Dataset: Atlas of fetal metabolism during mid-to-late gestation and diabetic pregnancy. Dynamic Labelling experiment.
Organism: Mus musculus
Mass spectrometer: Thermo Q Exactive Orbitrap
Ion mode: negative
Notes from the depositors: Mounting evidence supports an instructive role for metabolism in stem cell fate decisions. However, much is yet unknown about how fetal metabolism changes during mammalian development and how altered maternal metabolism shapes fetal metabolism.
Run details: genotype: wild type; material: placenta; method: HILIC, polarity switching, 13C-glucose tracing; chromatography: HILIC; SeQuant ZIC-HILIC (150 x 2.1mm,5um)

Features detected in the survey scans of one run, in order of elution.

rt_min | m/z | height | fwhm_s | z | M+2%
25.66 | 96.968 | 9.7e3 | 13 | - | -
25.71 | 228.941 | 4.3e4 | 48 | - | -
25.71 | 852.708 | 1.2e4 | 41 | - | -
25.71 | 185.974 | 9.8e3 | 38 | - | -
25.77 | 922.196 | 1.7e4 | 191 | - | -
25.88 | 188.929 | 3.2e4 | 44 | - | -
25.88 | 789.735 | 1.7e4 | 72 | - | -
25.88 | 330.170 | 1.3e4 | 51 | - | -
25.88 | 191.106 | 1.2e4 | 52 | - | -
25.94 | 146.071 | 1.4e4 | 20 | - | -
25.94 | 262.144 | 1.3e4 | 165 | - | -
25.94 | 173.117 | 9.1e3 | 20 | - | -
26.00 | 228.942 | 5.3e4 | 37 | - | -
26.00 | 131.035 | 2.2e4 | 106 | - | -
26.00 | 166.060 | 2.0e4 | 44 | - | -
26.00 | 294.920 | 2.0e4 | 38 | - | -
26.00 | 79.863 | 1.4e4 | 41 | - | -
26.00 | 208.096 | 1.3e4 | 62 | - | -
26.00 | 248.972 | 1.2e4 | 41 | - | -
26.00 | 142.922 | 1.2e4 | 20 | - | -
26.05 | 845.720 | 1.8e4 | 188 | - | -
26.05 | 146.034 | 1.6e4 | 96 | - | -
26.05 | 173.081 | 1.4e4 | 20 | - | -
26.05 | 194.081 | 1.1e4 | 58 | - | -
26.11 | 201.076 | 1.6e4 | 217 | - | -
26.11 | 137.023 | 1.1e4 | 38 | - | -
26.17 | 91.637 | 1.8e4 | 58 | - | -
26.17 | 100.924 | 1.5e4 | 186 | - | -
26.17 | 88.039 | 1.0e4 | 31 | - | -
26.22 | 79.955 | 3.5e4 | 62 | - | -
26.22 | 228.915 | 2.4e4 | 44 | - | -
26.22 | 951.182 | 1.4e4 | 17 | - | -
26.22 | 79.863 | 1.4e4 | 14 | - | -
26.22 | 127.038 | 1.2e4 | 41 | - | -
26.22 | 620.780 | 1.1e4 | 27 | - | -
26.28 | 162.951 | 4.1e4 | 116 | - | -
26.34 | 931.187 | 2.5e4 | 130 | - | -
26.34 | 860.377 | 2.3e4 | 48 | - | -
26.34 | 210.112 | 1.0e4 | 31 | - | -
26.39 | 228.921 | 4.3e4 | 141 | - | -
26.39 | 351.191 | 1.3e4 | 55 | - | -
26.39 | 640.777 | 1.2e4 | 41 | - | -
26.39 | 241.071 | 1.2e4 | 17 | - | -
26.39 | 735.864 | 1.1e4 | 31 | - | -
26.45 | 188.946 | 2.9e4 | 113 | - | -
26.51 | 79.955 | 3.1e4 | 21 | - | -
26.51 | 792.738 | 1.8e4 | 140 | - | -
26.56 | 82.973 | 6.8e4 | 103 | - | -
26.56 | 166.045 | 1.6e4 | 31 | - | -
26.56 | 79.863 | 1.4e4 | 31 | - | -
26.56 | 72.008 | 1.3e4 | 89 | - | -
26.56 | 264.159 | 1.2e4 | 38 | - | -
26.62 | 931.020 | 1.6e4 | 78 | - | -
26.62 | 101.979 | 1.3e4 | 44 | - | -
26.62 | 315.053 | 1.3e4 | 75 | - | -
26.62 | 490.854 | 1.1e4 | 34 | - | -
26.68 | 984.169 | 2.0e4 | 31 | - | -
26.68 | 540.817 | 1.1e4 | 48 | - | -
26.74 | 228.941 | 5.7e4 | 44 | - | -
26.74 | 188.946 | 3.5e4 | 102 | - | -
26.74 | 228.946 | 2.5e4 | 34 | - | -
26.74 | 91.637 | 2.1e4 | 44 | - | -
26.74 | 175.061 | 1.5e4 | 24 | - | -
26.74 | 720.763 | 1.4e4 | 105 | - | -
26.74 | 146.071 | 1.3e4 | 34 | - | -
26.74 | 135.066 | 1.3e4 | 58 | - | -
26.74 | 70.311 | 9.6e3 | 48 | - | -
26.80 | 400.888 | 1.7e4 | 65 | - | -
26.80 | 103.411 | 1.5e4 | 41 | - | -
26.80 | 683.771 | 1.4e4 | 13 | - | -
26.80 | 131.070 | 1.3e4 | 92 | - | -
26.80 | 228.893 | 9.1e3 | 27 | - | -
26.85 | 145.050 | 2.2e4 | 24 | - | -
26.85 | 199.096 | 2.0e4 | 168 | - | -
26.85 | 162.066 | 1.5e4 | 65 | - | -
26.85 | 138.066 | 1.3e4 | 44 | - | -
26.85 | 172.141 | 1.1e4 | 27 | - | -
26.91 | 648.115 | 1.4e4 | 41 | - | -
26.91 | 269.957 | 1.3e4 | 34 | - | -
26.91 | 83.724 | 9.7e3 | 78 | - | -
26.96 | 140.984 | 1.5e4 | 41 | - | -
26.96 | 505.845 | 1.3e4 | 95 | - | -
26.96 | 137.023 | 1.0e4 | 27 | - | -
27.02 | 162.951 | 4.8e4 | 65 | - | -
27.02 | 122.961 | 3.7e4 | 175 | - | -
27.02 | 150.000 | 1.5e4 | 27 | - | -
27.02 | 416.897 | 1.0e4 | 24 | - | -
27.08 | 228.921 | 4.5e4 | 37 | - | -
27.08 | 179.055 | 1.5e4 | 55 | - | -
27.08 | 213.148 | 1.5e4 | 41 | - | -
27.08 | 236.947 | 1.4e4 | 41 | - | -
27.08 | 234.157 | 1.1e4 | 27 | - | -
27.08 | 119.024 | 9.7e3 | 34 | - | -
27.13 | 82.973 | 7.4e4 | 41 | - | -
27.13 | 860.710 | 1.6e4 | 20 | - | -
27.13 | 208.096 | 1.3e4 | 37 | - | -
27.13 | 185.974 | 1.1e4 | 58 | - | -
27.13 | 228.204 | 1.1e4 | 20 | - | -
27.19 | 294.920 | 2.5e4 | 51 | - | -
27.19 | 173.081 | 1.4e4 | 61 | - | -
27.19 | 219.113 | 1.3e4 | 40 | - | -
27.25 | 640.777 | 1.7e4 | 27 | - | -
27.25 | 637.290 | 1.4e4 | 17 | - | -
27.25 | 378.884 | 1.2e4 | 51 | - | -
27.25 | 280.263 | 1.2e4 | 17 | - | -
27.31 | 979.337 | 2.0e4 | 154 | - | -
27.31 | 334.868 | 1.1e4 | 54 | - | -
27.36 | 400.844 | 1.5e4 | 51 | - | -
27.36 | 96.991 | 1.0e4 | 51 | - | -
27.42 | 411.882 | 1.3e4 | 62 | - | -
27.42 | 206.956 | 1.2e4 | 37 | - | -
27.42 | 169.122 | 1.2e4 | 34 | - | -
27.48 | 173.045 | 1.7e4 | 31 | - | -
27.48 | 522.804 | 1.2e4 | 41 | - | -
27.64 | 108.020 | 1.2e4 | 51 | - | -
